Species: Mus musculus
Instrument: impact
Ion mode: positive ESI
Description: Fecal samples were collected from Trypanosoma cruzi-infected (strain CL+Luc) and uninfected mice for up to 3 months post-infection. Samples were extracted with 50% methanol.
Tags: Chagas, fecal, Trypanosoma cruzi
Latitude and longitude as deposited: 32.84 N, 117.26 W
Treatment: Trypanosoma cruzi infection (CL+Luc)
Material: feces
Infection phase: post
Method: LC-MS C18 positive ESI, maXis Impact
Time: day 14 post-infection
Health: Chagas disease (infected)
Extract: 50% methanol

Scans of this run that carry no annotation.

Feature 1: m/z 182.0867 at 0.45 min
• 91.0616 [100.0]
• 136.0820 [61.7]
• 119.0557 [59.0]
• 95.0564 [44.8]
• 123.0504 [43.0]
• 107.0558 [19.4]
• 105.0515 [12.4]
• 147.0497 [7.1]
• 118.0715 [6.6]
• 77.0466 [5.6]
• 92.0647 [5.1]
• 120.0598 [4.2]
• 137.0848 [4.2]

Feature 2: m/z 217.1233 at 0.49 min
• 116.0773 [100.0]
• 147.0195 [64.3]
• 119.0261 [59.3]
• 129.0094 [52.5]
• 101.0159 [35.7]
• 84.9669 [32.2]
• 70.0737 [30.7]
• 131.0253 [27.0]
• 74.0687 [22.9]
• 137.0359 [22.1]
• 161.0368 [18.1]
• 143.0238 [17.3]
• 163.0013 [17.2]
• 149.0360 [14.3]
• 113.0155 [13.3]
• 190.0990 [12.7]
• 172.0886 [12.1]
• 195.0460 [11.7]

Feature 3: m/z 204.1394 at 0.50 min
• 158.1353 [100.0]
• 204.1397 [28.2]
• 195.0418 [21.1]
• 182.9863 [15.4]
• 71.0571 [13.9]
• 177.0316 [11.4]
• 157.0071 [9.9]
• 134.0874 [9.5]
• 144.0730 [9.5]
• 173.0027 [8.4]
• 84.0887 [7.7]
• 96.0506 [7.7]
• 138.0608 [6.7]
• 164.9753 [6.5]
• 138.9948 [6.4]
• 174.9920 [6.2]
• 99.0510 [6.2]
• 88.0945 [5.4]

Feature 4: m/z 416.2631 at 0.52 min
• 303.1811 [100.0]
• 304.1830 [30.5]
• 285.1691 [28.6]
• 321.1901 [24.0]
• 275.1860 [21.0]
• 305.1807 [14.9]
• 286.1656 [14.0]
• 86.1046 [12.6]
• 132.1088 [10.4]
• 172.0864 [7.5]
• 322.1913 [7.5]
• 257.1749 [7.0]
• 190.0993 [6.1]
• 258.1568 [5.7]
• 208.1089 [5.6]
• 258.1014 [5.1]
• 204.0922 [5.0]
• 186.0813 [4.8]

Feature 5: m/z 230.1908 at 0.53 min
• 100.0828 [100.0]
• 114.0984 [16.6]
• 186.0817 [13.5]
• 230.1906 [13.5]
• 86.1049 [9.7]
• 161.0365 [9.1]
• 143.0251 [7.7]
• 213.1646 [7.0]
• 125.0771 [6.2]
• 185.0340 [5.9]
• 142.0922 [5.6]
• 70.0727 [5.5]
• 115.0315 [5.5]
• 119.0259 [5.2]
• 116.0766 [5.1]
• 150.0699 [4.9]
• 84.0882 [4.9]
• 205.0232 [4.8]

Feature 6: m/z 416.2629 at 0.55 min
• 303.1798 [100.0]
• 285.1700 [30.2]
• 304.1831 [22.6]
• 321.1898 [20.2]
• 275.1879 [18.4]
• 305.1762 [13.8]
• 86.1025 [12.0]
• 286.1582 [10.0]
• 132.1087 [9.6]
• 172.0865 [9.1]
• 258.0999 [8.3]
• 186.0822 [6.8]
• 287.1668 [6.7]
• 276.1882 [6.0]
• 159.0038 [5.9]
• 224.0831 [5.8]
• 126.0609 [5.4]
• 204.0915 [5.3]

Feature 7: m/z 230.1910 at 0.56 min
• 100.0830 [100.0]
• 114.0974 [15.0]
• 203.0572 [11.6]
• 230.1918 [11.4]
• 84.0884 [8.8]
• 219.0326 [7.9]
• 161.0383 [7.6]
• 86.1041 [7.1]
• 70.0719 [6.8]
• 186.0805 [6.2]
• 142.0923 [5.6]
• 204.0558 [5.4]
• 173.0349 [5.4]
• 72.0897 [5.2]
• 205.0494 [4.9]
• 101.0861 [4.8]
• 119.0259 [4.8]
• 185.0459 [4.1]

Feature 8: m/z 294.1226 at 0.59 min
• 138.0613 [100.0]
• 144.0716 [32.9]
• 126.0621 [27.2]
• 230.1429 [20.4]
• 219.0341 [15.4]
• 96.0520 [13.0]
• 203.0544 [9.0]
• 161.0739 [8.7]
• 168.0732 [8.7]
• 258.1368 [8.4]
• 127.0512 [8.4]
• 88.0475 [8.1]
• 84.0519 [7.5]
• 97.0355 [7.3]
• 212.1320 [7.0]
• 189.0394 [6.8]
• 252.0268 [6.8]
• 144.1083 [6.2]

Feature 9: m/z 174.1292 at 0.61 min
• 112.0569 [100.0]
• 95.0297 [43.5]
• 84.9663 [36.2]
• 174.1299 [28.5]
• 97.0351 [25.5]
• 87.0511 [23.3]
• 88.0287 [19.9]
• 130.0725 [11.1]
• 70.0741 [11.0]
• 94.0478 [10.5]
• 86.0681 [9.8]
• 84.0867 [8.8]
• 150.9881 [8.7]
• 131.0258 [7.8]
• 127.0574 [7.6]
• 71.0703 [7.1]
• 99.0503 [6.3]
• 102.9778 [6.2]

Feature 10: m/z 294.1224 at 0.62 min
• 138.0611 [100.0]
• 144.0710 [38.2]
• 126.0615 [32.5]
• 230.1422 [26.1]
• 88.0465 [14.1]
• 219.0327 [12.6]
• 84.0520 [12.5]
• 96.0523 [12.3]
• 258.1376 [11.5]
• 127.0548 [11.1]
• 189.0391 [10.0]
• 98.0668 [9.4]
• 144.1085 [7.6]
• 201.0238 [7.0]
• 276.1479 [6.8]
• 132.1075 [6.3]
• 161.0724 [6.0]
• 139.0636 [6.0]

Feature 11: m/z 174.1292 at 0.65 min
• 112.0566 [100.0]
• 95.0298 [32.2]
• 84.9660 [21.0]
• 174.1317 [17.6]
• 87.0495 [16.8]
• 97.0357 [13.0]
• 88.0292 [12.3]
• 70.0721 [12.2]
• 71.0691 [8.2]
• 94.0448 [7.9]
• 86.0691 [7.5]
• 84.0879 [6.2]
• 152.9591 [5.7]
• 156.1228 [5.5]
• 130.0723 [5.4]

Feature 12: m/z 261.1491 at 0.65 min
• 86.1041 [100.0]
• 84.0886 [78.5]
• 246.0914 [52.1]
• 84.0529 [23.5]
• 254.0569 [21.8]
• 130.0571 [21.7]
• 148.0671 [21.7]
• 174.1092 [18.9]
• 195.1187 [17.8]
• 229.0475 [11.6]
• 122.0786 [10.5]
• 213.1293 [10.1]
• 102.0626 [9.9]
• 131.0648 [8.3]
• 144.0710 [8.1]
• 130.0932 [8.0]
• 211.0334 [7.9]
• 132.1068 [7.7]

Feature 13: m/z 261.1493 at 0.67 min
• 86.1039 [100.0]
• 84.0884 [70.2]
• 246.0919 [42.3]
• 166.0772 [17.7]
• 157.0807 [15.0]
• 130.0562 [14.2]
• 148.0656 [12.8]
• 174.1076 [11.1]
• 130.0929 [9.6]
• 84.0529 [9.1]
• 146.0333 [9.0]
• 213.1302 [8.9]
• 254.0581 [8.8]
• 122.0784 [8.6]
• 195.1178 [8.1]
• 100.0282 [7.6]
• 147.0978 [7.4]
• 69.0769 [6.7]

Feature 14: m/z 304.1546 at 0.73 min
• 238.0058 [100.0]
• 219.9973 [69.5]
• 162.0608 [63.1]
• 256.0159 [50.2]
• 208.0476 [36.0]
• 102.0626 [25.9]
• 116.0774 [25.8]
• 199.0446 [20.8]
• 159.0833 [20.5]
• 141.0702 [20.1]
• 134.0661 [19.2]
• 262.0739 [17.7]
• 143.1241 [17.1]
• 239.0113 [16.6]
• 170.0521 [14.9]
• 84.0886 [14.7]
• 183.1178 [14.4]
• 254.0364 [13.5]

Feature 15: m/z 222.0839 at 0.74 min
• 162.0607 [100.0]
• 134.0663 [24.8]
• 144.0511 [17.7]
• 116.0560 [12.8]
• 164.0400 [8.3]
• 106.0718 [5.5]

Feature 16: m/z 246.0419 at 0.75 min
• 162.0602 [100.0]
• 163.0639 [63.1]
• 208.0330 [37.3]
• 134.0661 [34.3]
• 190.0220 [19.1]
• 209.0379 [18.6]
• 226.0424 [17.2]
• 116.0563 [16.7]
• 84.0879 [15.9]
• 191.0262 [15.5]
• 172.0133 [12.5]
• 135.0688 [11.9]
• 152.0770 [11.9]
• 238.0065 [11.1]
• 144.0510 [10.6]
• 86.1039 [9.9]
• 236.0259 [9.0]
• 227.0461 [9.0]

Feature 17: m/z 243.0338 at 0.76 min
• 162.0608 [100.0]
• 208.0336 [23.8]
• 134.0662 [22.3]
• 226.0431 [14.4]
• 190.0230 [13.2]
• 236.0277 [9.9]
• 163.0638 [8.7]
• 144.0512 [8.4]
• 172.0122 [8.3]
• 116.0561 [8.2]
• 238.0060 [6.7]
• 218.0179 [5.3]
• 199.0454 [4.6]
• 185.0464 [4.3]

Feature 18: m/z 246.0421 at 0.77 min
• 162.0605 [100.0]
• 163.0649 [51.0]
• 134.0660 [38.7]
• 208.0337 [31.1]
• 226.0431 [19.7]
• 135.0702 [19.3]
• 190.0220 [18.4]
• 209.0348 [14.4]
• 144.0512 [13.8]
• 236.0270 [11.0]
• 218.0168 [10.8]
• 116.0561 [10.5]
• 227.0457 [10.5]
• 191.0244 [9.6]
• 84.0883 [9.5]
• 133.0583 [8.5]
• 238.0077 [8.1]
• 200.0079 [8.0]

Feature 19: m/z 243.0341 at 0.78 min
• 162.0608 [100.0]
• 208.0338 [24.8]
• 134.0662 [24.3]
• 226.0432 [16.7]
• 190.0226 [14.6]
• 236.0278 [11.6]
• 144.0514 [8.6]
• 163.0642 [8.1]
• 238.0064 [8.1]
• 172.0128 [8.0]
• 116.0565 [7.2]
• 185.0475 [6.3]
• 218.0169 [6.2]
• 219.9956 [4.6]

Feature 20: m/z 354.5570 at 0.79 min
• 162.0608 [100.0]
• 208.0491 [64.5]
• 199.0446 [35.1]
• 238.0076 [23.2]
• 132.1078 [17.7]
• 254.0383 [14.4]
• 219.9973 [14.3]
• 86.1041 [14.0]
• 256.0175 [10.0]
• 163.0646 [9.5]
• 134.0664 [8.9]
• 185.0474 [8.7]
• 226.0433 [5.7]
• 236.0264 [5.4]
• 280.0165 [5.4]
• 190.0258 [4.7]
• 230.0432 [4.6]
• 218.0170 [4.2]

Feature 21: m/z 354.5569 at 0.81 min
• 162.0607 [100.0]
• 208.0500 [63.5]
• 199.0456 [42.7]
• 238.0071 [31.5]
• 132.1086 [21.1]
• 86.1035 [17.9]
• 254.0371 [15.7]
• 256.0172 [15.4]
• 219.9963 [15.2]
• 163.0640 [12.2]
• 185.0488 [11.9]
• 236.0273 [8.7]
• 190.0250 [8.6]
• 134.0648 [8.3]
• 280.0192 [6.9]
• 218.0169 [5.6]
• 221.0390 [5.5]
• 120.0869 [5.5]

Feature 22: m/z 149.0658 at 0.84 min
• 103.0615 [100.0]
• 105.0513 [54.3]
• 77.0469 [32.9]
• 79.0603 [24.6]
• 95.0576 [19.1]
• 91.0630 [16.6]
• 107.0554 [9.8]
• 84.0543 [7.5]
• 106.0723 [6.7]
• 93.0779 [5.8]
• 102.0528 [5.6]
• 133.0594 [5.3]

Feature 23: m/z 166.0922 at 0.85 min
• 120.0874 [100.0]
• 103.0612 [75.8]
• 105.0516 [10.8]
• 91.0614 [7.7]
• 93.0773 [6.7]
• 121.0906 [5.7]
• 77.0464 [5.1]
• 104.0645 [4.9]
• 95.0564 [4.8]
• 79.0622 [4.6]

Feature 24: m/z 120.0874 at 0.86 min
• 103.0613 [100.0]
• 105.0516 [88.9]
• 91.0615 [53.9]
• 95.0560 [39.3]
• 77.0466 [36.2]
• 120.0872 [17.6]
• 118.0709 [11.9]
• 102.0529 [10.6]
• 104.0641 [10.5]
• 106.0549 [5.9]
• 92.0652 [4.7]
• 78.0508 [4.2]

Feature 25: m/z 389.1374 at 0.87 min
• 120.0875 [100.0]
• 166.0924 [61.3]
• 121.0912 [10.2]
• 162.0606 [8.3]
• 167.0957 [6.7]

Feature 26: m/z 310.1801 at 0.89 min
• 213.1281 [100.0]
• 238.0077 [71.3]
• 219.9972 [45.8]
• 256.0169 [36.0]
• 70.0737 [21.1]
• 98.0674 [17.7]
• 120.0867 [16.0]
• 116.0774 [14.0]
• 126.0607 [10.2]
• 239.0112 [9.2]
• 136.0811 [8.2]
• 98.9845 [7.0]
• 201.9849 [7.0]
• 310.1826 [6.9]
• 166.0899 [6.8]
• 165.1053 [5.6]
• 214.1337 [5.3]
• 84.0889 [5.3]

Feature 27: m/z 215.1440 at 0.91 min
• 116.0775 [100.0]
• 70.0740 [52.0]
• 72.0890 [34.9]
• 84.9679 [29.1]
• 174.9921 [9.0]
• 84.0878 [7.1]
• 162.0569 [6.1]
• 124.9982 [5.5]
• 125.0790 [5.1]
• 110.0678 [4.7]
• 102.9786 [4.6]
• 95.0562 [4.4]
• 83.0597 [4.4]
• 132.0528 [4.3]
• 143.0094 [4.3]
• 176.9869 [4.3]

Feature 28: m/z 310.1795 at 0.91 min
• 213.1284 [100.0]
• 238.0073 [62.9]
• 219.9970 [42.2]
• 70.0740 [33.8]
• 256.0173 [32.0]
• 116.0776 [31.3]
• 120.0880 [14.8]
• 98.0676 [11.7]
• 310.1762 [8.9]
• 150.0611 [7.6]
• 214.1305 [7.1]
• 122.0756 [6.7]
• 152.0750 [6.5]
• 126.0634 [6.3]
• 165.1071 [5.8]
• 167.1229 [5.5]
• 84.0867 [5.1]
• 294.1930 [4.8]

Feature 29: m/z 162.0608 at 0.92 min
• 103.0614 [100.0]
• 120.0869 [97.7]
• 116.0563 [34.8]
• 105.0519 [20.6]
• 107.0556 [17.8]
• 134.0677 [17.8]
• 77.0467 [13.6]
• 162.0612 [11.9]
• 91.0599 [11.2]
• 144.0581 [11.1]
• 95.0550 [9.8]
• 133.0570 [8.9]
• 104.0576 [8.1]
• 89.0450 [8.0]
• 93.0765 [7.6]
• 106.0744 [5.2]

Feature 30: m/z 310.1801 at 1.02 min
• 213.1290 [100.0]
• 116.0771 [26.0]
• 70.0742 [25.6]
• 238.0071 [22.6]
• 219.9986 [18.3]
• 98.0672 [15.2]
• 256.0172 [14.6]
• 84.0886 [13.0]
• 214.1328 [11.8]
• 310.1832 [9.9]
• 267.1735 [9.6]
• 136.0830 [9.1]
• 126.0600 [8.7]
• 121.0367 [8.1]
• 130.0918 [7.3]
• 167.1266 [7.0]
• 172.0474 [7.0]
• 120.0880 [6.8]

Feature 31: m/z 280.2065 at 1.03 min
• 235.1854 [100.0]
• 280.2068 [54.6]
• 151.1287 [45.7]
• 219.1916 [17.4]
• 236.1884 [15.2]
• 84.0879 [7.9]
• 235.1529 [7.1]
• 150.1210 [6.0]
• 120.0865 [6.0]
• 152.1331 [4.9]

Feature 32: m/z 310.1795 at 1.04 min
• 213.1290 [100.0]
• 70.0739 [27.8]
• 116.0777 [26.4]
• 238.0096 [15.5]
• 98.0662 [15.1]
• 120.0869 [11.7]
• 219.9968 [10.9]
• 122.0765 [7.8]
• 126.0646 [6.8]
• 84.0881 [6.6]
• 256.0188 [5.4]
• 165.1078 [5.2]
• 130.0967 [5.1]
• 136.0830 [5.1]
• 150.0605 [5.0]
• 84.9674 [4.9]
• 132.0875 [4.7]
• 193.1046 [4.6]

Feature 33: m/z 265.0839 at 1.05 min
• 120.0506 [100.0]
• 123.0507 [30.5]
• 166.0781 [15.6]
• 120.0875 [13.5]
• 150.0874 [11.9]
• 234.9556 [11.1]
• 110.0772 [8.8]
• 165.0619 [8.6]
• 221.1679 [7.4]
• 98.9822 [6.8]
• 92.0567 [6.4]
• 122.0726 [6.3]
• 102.0644 [6.1]
• 84.0514 [5.7]
• 133.0572 [5.6]
• 137.1162 [5.4]
• 150.0637 [5.4]
• 86.1045 [5.1]

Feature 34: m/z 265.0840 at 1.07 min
• 120.0503 [100.0]
• 166.0789 [26.2]
• 123.0497 [20.3]
• 219.0331 [13.7]
• 221.1707 [10.6]
• 149.0424 [10.5]
• 234.9563 [10.3]
• 84.0519 [9.9]
• 98.9820 [8.6]
• 122.0769 [8.0]
• 162.0630 [7.8]
• 116.9915 [7.0]
• 129.0271 [6.9]
• 254.0406 [5.9]
• 129.1062 [5.8]
• 145.0509 [5.6]
• 120.0871 [5.6]
• 136.9368 [5.6]

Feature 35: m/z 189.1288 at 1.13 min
• 86.1040 [100.0]
• 132.1078 [22.4]
• 143.0812 [14.0]
• 118.0725 [9.9]
• 84.0886 [8.8]
• 104.0552 [5.1]
• 110.0803 [5.1]
• 115.0610 [5.1]
• 131.0623 [4.9]

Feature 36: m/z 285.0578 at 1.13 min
• 146.0663 [100.0]
• 188.0758 [88.1]
• 144.0866 [27.5]
• 118.0720 [19.9]
• 159.0979 [16.7]
• 170.0665 [12.0]
• 132.0868 [9.2]
• 130.0721 [8.8]
• 189.0794 [6.8]
• 147.0691 [6.7]
• 160.0805 [4.9]
• 263.9094 [4.2]
• 157.0827 [4.2]

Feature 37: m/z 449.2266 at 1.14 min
• 126.0610 [100.0]
• 212.0967 [64.0]
• 166.0919 [40.9]
• 187.1125 [38.0]
• 141.1097 [37.1]
• 229.1225 [30.6]
• 246.1475 [25.5]
• 204.0910 [21.9]
• 84.0516 [21.4]
• 138.0615 [19.3]
• 188.0768 [18.2]
• 200.1453 [14.7]
• 230.1262 [11.3]
• 213.0996 [10.3]
• 144.0715 [9.8]
• 168.0706 [8.5]
• 205.0968 [8.5]
• 127.0650 [8.0]

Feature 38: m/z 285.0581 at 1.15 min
• 146.0665 [100.0]
• 188.0757 [85.7]
• 144.0870 [25.2]
• 159.0974 [20.8]
• 132.0863 [16.8]
• 118.0714 [16.2]
• 170.0650 [12.4]
• 130.0714 [9.7]
• 189.0802 [9.2]
• 142.0717 [7.1]
• 147.0698 [7.0]
• 143.0796 [5.1]
• 84.0890 [4.7]

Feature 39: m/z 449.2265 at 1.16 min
• 126.0616 [100.0]
• 166.0913 [54.5]
• 212.0971 [50.3]
• 229.1226 [50.0]
• 187.1137 [42.8]
• 141.1072 [38.5]
• 138.0615 [27.0]
• 200.1429 [25.4]
• 84.0526 [20.5]
• 246.1490 [19.3]
• 188.0765 [17.7]
• 204.0909 [17.4]
• 167.0933 [14.2]
• 132.1079 [13.4]
• 86.1064 [11.7]
• 144.0703 [11.1]
• 203.0865 [9.7]
• 323.0961 [9.5]

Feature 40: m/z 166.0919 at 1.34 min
• 120.0871 [100.0]
• 103.0613 [73.9]
• 84.9673 [18.2]
• 105.0516 [17.3]
• 91.0623 [7.7]
• 95.0560 [6.5]
• 93.0768 [6.1]
• 133.9854 [5.2]
• 104.0654 [4.5]

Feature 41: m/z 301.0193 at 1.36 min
• 186.0953 [100.0]
• 221.0634 [52.5]
• 185.0876 [44.2]
• 108.0753 [25.9]
• 223.0609 [19.2]
• 204.0365 [12.8]
• 107.0675 [8.5]
• 187.0987 [8.1]
• 146.0164 [6.2]
• 219.0478 [5.1]
• 222.0665 [4.6]
• 169.0676 [4.4]
• 182.0394 [4.2]

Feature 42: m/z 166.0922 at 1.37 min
• 120.0872 [100.0]
• 103.0609 [77.1]
• 84.9673 [19.3]
• 105.0518 [12.5]
• 91.0607 [7.6]
• 93.0772 [6.5]
• 95.0552 [6.3]
• 142.9927 [5.8]
• 79.0622 [5.1]
• 121.0911 [5.0]
• 104.0632 [4.6]

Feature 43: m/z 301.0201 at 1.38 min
• 186.0954 [100.0]
• 221.0634 [64.3]
• 185.0869 [48.1]
• 108.0748 [24.7]
• 107.0663 [14.8]
• 223.0615 [12.3]
• 187.0983 [11.4]
• 219.0469 [8.7]
• 204.0366 [8.5]
• 222.0649 [8.1]
• 276.0779 [7.8]
• 169.0710 [7.3]
• 128.0092 [6.0]
• 248.9461 [6.0]
• 230.9352 [5.5]
• 84.0879 [4.4]
• 170.0737 [4.4]

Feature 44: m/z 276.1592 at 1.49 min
• 234.9563 [100.0]
• 252.9668 [20.9]
• 216.9471 [13.7]
• 132.1077 [9.7]
• 235.9569 [8.6]
• 198.9345 [7.7]
• 86.1047 [7.6]
• 143.1213 [6.0]
• 107.0568 [4.9]

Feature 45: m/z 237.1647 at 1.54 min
• 107.0556 [100.0]
• 234.9562 [70.9]
• 220.1389 [14.9]
• 72.0895 [14.4]
• 216.9429 [13.8]
• 169.9363 [10.4]
• 198.9356 [9.6]
• 108.0603 [8.2]
• 121.0703 [6.6]
• 144.0868 [5.4]
• 98.9827 [4.7]
• 167.9211 [4.4]
• 203.9442 [4.3]
• 208.9365 [4.2]
• 149.0632 [4.1]

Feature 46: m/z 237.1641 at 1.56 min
• 107.0560 [100.0]
• 234.9552 [83.7]
• 72.0885 [19.5]
• 216.9468 [19.5]
• 220.1382 [15.7]
• 198.9340 [12.0]
• 149.0656 [6.2]
• 203.9411 [5.1]
• 174.9894 [5.0]
• 130.0723 [4.9]
• 201.9234 [4.9]
• 98.9834 [4.9]
• 108.0594 [4.6]
• 144.0860 [4.1]
• 180.9234 [4.1]

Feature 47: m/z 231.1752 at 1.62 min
• 86.1038 [100.0]
• 72.0909 [9.4]
• 127.0156 [8.7]
• 170.9696 [7.5]
• 70.0732 [7.0]
• 158.0199 [6.8]
• 216.9452 [6.6]
• 158.9330 [6.4]
• 198.9382 [6.0]
• 214.9266 [5.9]
• 130.0720 [5.4]
• 185.0842 [5.3]
• 145.0260 [5.1]

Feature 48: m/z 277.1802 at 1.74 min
• 234.9571 [100.0]
• 118.0932 [60.9]
• 100.0826 [58.0]
• 216.9460 [27.7]
• 252.9677 [25.6]
• 235.9557 [18.7]
• 236.9564 [9.5]
• 198.9361 [9.1]
• 123.0861 [8.8]
• 136.0819 [8.1]
• 266.9554 [7.7]
• 101.0868 [7.2]
• 134.9492 [6.4]
• 248.9441 [6.3]
• 84.0890 [4.8]
• 72.0894 [4.7]
• 128.0769 [4.3]

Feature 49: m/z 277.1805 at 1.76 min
• 234.9566 [100.0]
• 100.0822 [66.0]
• 118.0931 [64.4]
• 252.9659 [22.9]
• 136.0826 [15.7]
• 216.9456 [13.0]
• 235.9566 [12.0]
• 198.9375 [9.2]
• 236.9554 [8.2]
• 82.0738 [7.7]
• 248.9453 [6.4]
• 253.9678 [5.8]
• 70.0728 [5.8]
• 91.0622 [5.6]
• 146.0656 [5.3]
• 144.0855 [4.9]
• 116.0772 [4.8]
• 123.0854 [4.8]

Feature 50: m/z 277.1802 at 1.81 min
• 136.0819 [100.0]
• 234.9566 [61.8]
• 100.0828 [44.0]
• 118.0930 [41.7]
• 116.0766 [20.6]
• 119.0557 [20.4]
• 91.0620 [19.7]
• 252.9677 [18.2]
• 216.9456 [13.3]
• 235.9560 [11.0]
• 198.9392 [8.1]
• 70.0731 [7.6]
• 236.9554 [7.5]
• 82.0739 [6.7]
• 137.0854 [5.2]

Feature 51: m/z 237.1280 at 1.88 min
• 234.9561 [100.0]
• 216.9468 [22.1]
• 120.0871 [21.3]
• 198.9342 [13.8]
• 107.0562 [5.0]
• 203.9478 [4.9]
• 168.9275 [4.6]
• 166.0933 [4.5]
• 183.9190 [4.5]

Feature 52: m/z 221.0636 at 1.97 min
• 186.0951 [100.0]
• 108.0749 [77.7]
• 185.0878 [70.0]
• 107.0672 [37.2]
• 221.0642 [26.9]
• 187.0988 [8.9]
• 159.0880 [8.2]
• 169.0694 [7.0]
• 81.0629 [5.9]
• 120.0884 [5.0]
• 170.0772 [4.5]

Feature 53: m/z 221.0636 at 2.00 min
• 186.0950 [100.0]
• 108.0751 [80.3]
• 185.0875 [71.4]
• 107.0670 [20.1]
• 221.0637 [19.9]
• 187.0978 [7.8]
• 169.0700 [6.0]
• 170.0769 [5.0]
• 109.0790 [4.6]
• 159.0867 [4.5]

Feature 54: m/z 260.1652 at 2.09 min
• 234.9562 [100.0]
• 86.1041 [32.8]
• 132.1091 [31.4]
• 143.1229 [26.1]
• 252.9688 [22.0]
• 248.9458 [19.5]
• 216.9481 [18.2]
• 189.1287 [16.9]
• 84.0519 [15.5]
• 244.9401 [14.9]
• 212.9233 [13.8]
• 236.9558 [13.6]
• 230.9333 [13.5]
• 194.9156 [8.0]
• 235.9482 [6.7]
• 84.0890 [6.5]
• 198.9355 [6.5]
• 101.0788 [6.2]

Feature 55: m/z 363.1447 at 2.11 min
• 304.0974 [100.0]
• 278.1179 [37.8]
• 260.1075 [33.3]
• 305.0958 [22.0]
• 86.0423 [12.2]
• 337.2110 [8.1]
• 338.9144 [5.9]
• 276.1026 [5.8]
• 219.0813 [5.5]
• 86.1042 [5.0]
• 233.0959 [5.0]
• 111.0602 [4.1]
• 150.0605 [4.1]

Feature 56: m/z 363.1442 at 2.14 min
• 304.0968 [100.0]
• 278.1177 [39.9]
• 260.1079 [23.6]
• 86.0424 [15.7]
• 305.0993 [13.0]
• 176.0773 [5.9]
• 232.1095 [5.5]
• 261.1115 [5.3]
• 150.0613 [5.2]
• 282.0313 [4.7]

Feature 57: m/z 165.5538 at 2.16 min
• 84.9671 [100.0]
• 102.9774 [21.5]
• 142.9889 [10.9]
• 120.9882 [6.4]
• 103.0613 [5.9]
• 148.0476 [5.2]
• 105.0528 [4.9]

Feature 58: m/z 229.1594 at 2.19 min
• 116.0776 [100.0]
• 86.1040 [77.7]
• 70.0727 [32.8]
• 130.0721 [10.3]
• 170.9675 [10.2]
• 200.9522 [8.2]
• 69.0815 [8.1]
• 182.1240 [6.3]
• 156.9819 [6.1]
• 91.0610 [5.9]
• 175.9913 [5.8]
• 175.0296 [5.5]

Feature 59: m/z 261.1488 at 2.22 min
• 84.0518 [100.0]
• 86.1043 [76.5]
• 234.9557 [31.5]
• 132.1084 [26.3]
• 198.1187 [21.8]
• 84.0875 [16.9]
• 142.0567 [14.3]
• 130.0550 [14.2]
• 244.9411 [13.0]
• 248.9433 [12.7]
• 152.1144 [11.6]
• 169.0926 [11.5]
• 233.1000 [10.8]
• 244.1199 [10.0]
• 142.9913 [8.4]
• 198.9364 [8.1]
• 216.9498 [7.7]
• 174.9961 [6.7]

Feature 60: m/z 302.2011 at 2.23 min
• 102.0983 [100.0]
• 123.1227 [53.0]
• 302.2008 [23.4]
• 84.0896 [21.4]
• 81.0779 [12.5]
• 263.9071 [12.5]
• 128.1143 [10.3]
• 248.9491 [10.1]
• 266.9565 [8.5]
• 230.9327 [8.1]
• 185.1710 [7.4]
• 86.1036 [6.1]
• 84.9685 [5.5]
• 103.1032 [5.4]
• 130.0909 [5.4]
• 101.0279 [5.2]
• 212.9226 [5.1]
